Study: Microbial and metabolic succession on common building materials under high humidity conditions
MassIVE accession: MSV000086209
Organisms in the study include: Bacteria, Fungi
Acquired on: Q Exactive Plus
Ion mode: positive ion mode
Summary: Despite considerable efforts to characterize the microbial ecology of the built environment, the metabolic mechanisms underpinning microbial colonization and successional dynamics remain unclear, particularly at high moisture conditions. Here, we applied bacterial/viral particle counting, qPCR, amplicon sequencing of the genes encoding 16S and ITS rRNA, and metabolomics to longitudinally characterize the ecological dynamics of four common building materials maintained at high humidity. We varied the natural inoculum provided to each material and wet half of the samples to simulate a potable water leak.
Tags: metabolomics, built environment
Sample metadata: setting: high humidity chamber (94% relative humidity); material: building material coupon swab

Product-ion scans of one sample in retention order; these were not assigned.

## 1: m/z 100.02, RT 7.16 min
> 53.0399 82
> 55.0559 1000
> 59.0507 104
> 71.0510 97
> 72.0540 54
> 79.0560 114
> 81.0716 658
> 83.0508 765
> 83.0873 423

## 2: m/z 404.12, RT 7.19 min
> 56.9664 70
> 62.9458 49
> 72.8785 54
> 75.0277 114
> 97.0300 512
> 113.8759 62
> 116.0624 49
> 131.0402 92
> 149.0469 1000
> 150.0472 381
> 151.0260 670
> 151.0441 326
> 152.0261 131
> 167.0584 76
> 169.0378 170
> 189.0830 126
> 224.0983 55
> 269.0404 69
> 272.9081 71
> 360.2422 280
> 361.2441 364
> 365.7270 54

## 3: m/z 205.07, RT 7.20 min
> 56.9663 102
> 57.0714 247
> 72.8808 57
> 72.9830 58
> 75.0619 47
> 89.9771 80
> 113.8790 77
> 146.9763 85
> 149.0252 1000
> 150.0287 94
> 154.9340 98
> 176.0044 65

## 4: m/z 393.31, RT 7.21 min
> 56.0511 100
> 60.0462 46
> 74.0617 134
> 86.0618 139
> 89.9712 63
> 113.8737 62
> 114.0569 75
> 116.9283 66
> 132.0676 1000
> 149.0257 345
> 150.0283 79
> 160.0626 899
> 261.1109 299

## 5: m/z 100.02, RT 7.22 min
> 53.0401 79
> 55.0559 1000
> 59.0508 273
> 71.0508 72
> 74.9782 70
> 81.0715 721
> 83.0509 729
> 83.0872 348
> 89.9779 84

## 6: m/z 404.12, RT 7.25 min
> 56.9664 52
> 72.8788 43
> 73.0483 33
> 75.0279 74
> 89.9764 36
> 97.0302 297
> 117.0647 31
> 131.0401 55
> 149.0470 1000
> 150.0482 244
> 151.0263 693
> 151.0442 134
> 152.0267 205
> 153.0226 127
> 167.0581 83
> 169.0374 137
> 189.0828 80
> 248.7961 38
> 261.0647 42
> 269.0400 69
> 360.2428 208
> 361.2452 265

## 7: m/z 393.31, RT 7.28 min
> 56.0510 112
> 60.0458 74
> 72.8782 63
> 74.0617 129
> 80.9766 73
> 86.0617 365
> 114.0571 90
> 132.0672 929
> 149.0253 366
> 150.0283 149
> 160.0624 1000
> 179.9968 63
> 261.1106 407
> 382.3093 78
> 383.2963 70
> 386.6508 66

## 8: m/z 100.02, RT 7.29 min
> 53.0402 48
> 55.0558 1000
> 58.0303 49
> 58.0665 60
> 59.0506 240
> 71.0508 96
> 72.8810 55
> 79.0559 199
> 81.0716 624
> 83.0509 740
> 83.0874 455

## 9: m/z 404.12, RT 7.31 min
> 56.9662 55
> 75.0276 47
> 93.9221 32
> 97.0300 220
> 149.0469 1000
> 150.0468 265
> 151.0260 429
> 151.0444 130
> 152.0263 81
> 153.0227 66
> 155.1061 30
> 167.0579 82
> 168.8511 38
> 169.0359 56
> 173.0501 35
> 189.0820 69
> 269.0386 123
> 327.8958 41
> 360.2409 254
> 361.2464 268

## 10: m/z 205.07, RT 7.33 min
> 56.9662 115
> 57.0712 170
> 65.0402 35
> 70.9592 32
> 72.9386 36
> 113.8734 40
> 121.0306 64
> 136.9234 49
> 146.9760 52
> 149.0252 1000
> 150.0289 46
> 154.9341 179
> 172.9449 41

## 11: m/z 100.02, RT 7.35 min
> 55.0558 1000
> 59.0506 97
> 69.0353 77
> 71.0505 62
> 81.0716 655
> 83.0508 513
> 83.0871 407
> 89.9762 80

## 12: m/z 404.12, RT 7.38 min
> 52.9018 41
> 56.9663 45
> 75.0277 48
> 89.9758 46
> 97.0301 211
> 122.8573 42
> 149.0469 1000
> 150.0473 205
> 151.0260 498
> 151.0442 88
> 152.0263 83
> 167.0579 59
> 171.0717 43
> 189.0830 102
> 225.8893 46
> 269.0399 86
> 306.9955 58
> 360.2415 225
> 361.2443 257
> 362.2404 88
> 370.0292 51

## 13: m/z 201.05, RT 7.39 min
> 55.0557 575
> 57.0713 726
> 67.0558 563
> 69.0714 1000
> 70.0747 721
> 81.0716 558
> 83.0507 534
> 88.0773 960
> 89.9651 427
> 95.0873 851
> 113.8724 567
> 136.9379 458
> 146.9157 386

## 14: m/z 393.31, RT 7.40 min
> 56.0511 68
> 64.9369 53
> 74.0614 78
> 86.0619 260
> 102.0569 75
> 114.0572 64
> 132.0674 877
> 149.0256 327
> 150.0288 254
> 160.0625 1000
> 169.0046 67
> 189.0830 80
> 261.1123 271

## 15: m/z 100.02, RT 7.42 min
> 53.0400 57
> 55.0559 1000
> 57.0349 52
> 58.0303 57
> 58.0665 63
> 59.0506 287
> 69.0351 72
> 71.0508 137
> 79.0559 104
> 81.0715 615
> 82.0746 53
> 83.0508 758
> 83.0873 415
> 87.0619 53
> 89.9738 65
> 93.9735 55

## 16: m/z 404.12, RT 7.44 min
> 56.9663 66
> 70.9201 42
> 97.0301 174
> 116.9447 43
> 149.0468 1000
> 150.0475 276
> 151.0260 602
> 151.0439 165
> 152.0262 110
> 155.1058 58
> 164.0447 55
> 167.0577 82
> 187.0442 53
> 189.0823 107
> 240.9936 47
> 255.1804 48
> 269.0395 160
> 306.9946 68
> 351.2210 56
> 360.2419 364
> 361.2427 344
> 362.2400 91

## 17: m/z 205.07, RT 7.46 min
> 56.9661 177
> 56.9686 31
> 57.0715 219
> 65.0402 34
> 70.9596 31
> 107.1415 37
> 121.0301 62
> 136.9236 144
> 146.9754 51
> 149.0251 1000
> 150.0292 44
> 154.9341 203
> 172.9448 59
> 185.0284 36
> 190.9503 35

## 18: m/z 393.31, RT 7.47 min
> 56.9663 80
> 62.0646 58
> 72.8789 77
> 74.0617 104
> 86.0617 127
> 114.0575 105
> 132.0677 950
> 136.1419 87
> 149.0251 539
> 150.0286 140
> 160.0624 1000
> 165.9416 78
> 189.0836 77
> 261.1109 411

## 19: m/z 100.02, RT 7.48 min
> 55.0558 1000
> 58.0667 47
> 59.0507 87
> 71.0508 59
> 79.0559 127
> 81.0716 660
> 83.0509 580
> 83.0872 366

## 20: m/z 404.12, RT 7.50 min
> 56.9664 118
> 75.0276 99
> 80.9557 49
> 97.0301 117
> 113.8724 58
> 131.0395 71
> 149.0468 1000
> 150.0473 287
> 151.0266 490
> 151.0437 195
> 152.0257 60
> 153.0235 61
> 155.1058 71
> 167.0577 105
> 171.0706 67
> 189.0823 285
> 194.0437 56
> 257.1638 58
> 269.0397 292
> 297.0767 68
> 360.2428 217
> 361.2446 354

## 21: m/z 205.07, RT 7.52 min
> 56.9663 73
> 57.0713 203
> 65.0402 48
> 72.8800 44
> 89.9772 36
> 121.0303 43
> 136.9234 56
> 149.0252 1000
> 154.9345 181
> 172.9451 59

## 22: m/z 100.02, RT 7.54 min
> 55.0558 1000
> 58.0666 60
> 59.0507 148
> 71.0507 89
> 79.0558 75
> 81.0294 67
> 81.0355 63
> 81.0715 425
> 82.0750 72
> 83.0508 692
> 83.0872 305
> 89.9728 66
> 98.0628 62

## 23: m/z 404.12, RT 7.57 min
> 56.9664 81
> 72.8818 46
> 75.0275 53
> 97.0304 83
> 113.8765 62
> 149.0468 1000
> 150.0479 243
> 151.0260 453
> 151.0436 103
> 152.0261 50
> 153.0235 76
> 157.9817 50
> 167.0579 72
> 189.0826 217
> 191.0412 48
> 269.0404 97
> 303.1441 52
> 360.2424 292
> 361.2395 330
> 362.2425 58

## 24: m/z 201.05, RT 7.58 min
> 55.0557 370
> 57.0713 1000
> 64.8921 249
> 67.0557 450
> 68.9839 210
> 69.0715 1000
> 72.8817 303
> 83.0508 313
> 88.0777 435
> 89.9654 453
> 89.9764 260
> 95.0872 471
> 101.0614 287
> 113.8752 298
> 142.8218 309
> 145.0364 555
> 148.0379 237

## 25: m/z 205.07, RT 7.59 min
> 56.9664 201
> 57.0715 252
> 65.0401 35
> 70.9594 41
> 72.9384 37
> 89.9771 45
> 93.0352 32
> 96.1035 36
> 121.0305 50
> 136.9236 134
> 146.9759 50
> 149.0251 1000
> 150.0293 34
> 154.9345 168
> 172.9449 66
> 181.8633 34

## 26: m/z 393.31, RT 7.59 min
> 56.0511 64
> 74.0616 128
> 75.0278 72
> 83.1005 57
> 86.0617 392
> 88.0410 97
> 102.0568 74
> 114.0570 101
> 132.0672 1000
> 149.0251 321
> 150.0289 313
> 160.0624 956
> 206.7832 78
> 247.8564 73
> 261.1101 300
> 358.7779 70

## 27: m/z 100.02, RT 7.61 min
> 53.0398 53
> 55.0558 1000
> 58.0300 53
> 58.0666 91
> 59.0506 149
> 71.0506 81
> 72.8804 50
> 79.0557 124
> 81.0338 54
> 81.0713 407
> 82.0746 90
> 83.0508 852
> 83.0869 404
> 89.9733 53

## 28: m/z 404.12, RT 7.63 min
> 56.9662 85
> 72.8785 57
> 75.0275 65
> 97.0302 108
> 149.0469 1000
> 150.0479 231
> 151.0262 574
> 151.0442 92
> 152.0263 72
> 153.0234 89
> 155.1057 50
> 167.0581 87
> 169.0369 62
> 189.0815 355
> 269.0389 78
> 351.6635 53
> 360.2411 201
> 361.2427 259
> 362.2419 62

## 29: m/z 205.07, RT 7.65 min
> 56.9663 147
> 57.0713 157
> 69.0807 49
> 72.8801 57
> 73.8754 60
> 80.0230 65
> 89.9743 69
> 99.1299 52
> 113.8729 68
> 121.0304 119
> 135.9160 74
> 136.9238 146
> 149.0252 1000
> 154.9344 300
> 172.9032 58
> 172.9444 74
> 180.9194 68
> 193.7998 62
> 200.7738 62

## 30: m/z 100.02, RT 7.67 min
> 53.0400 56
> 55.0558 1000
> 57.0348 33
> 58.0303 45
> 58.0666 64
> 59.0507 275
> 71.0508 185
> 73.0663 43
> 79.0558 165
> 81.0716 691
> 82.0748 128
> 82.9033 31
> 83.0508 931
> 83.0872 500
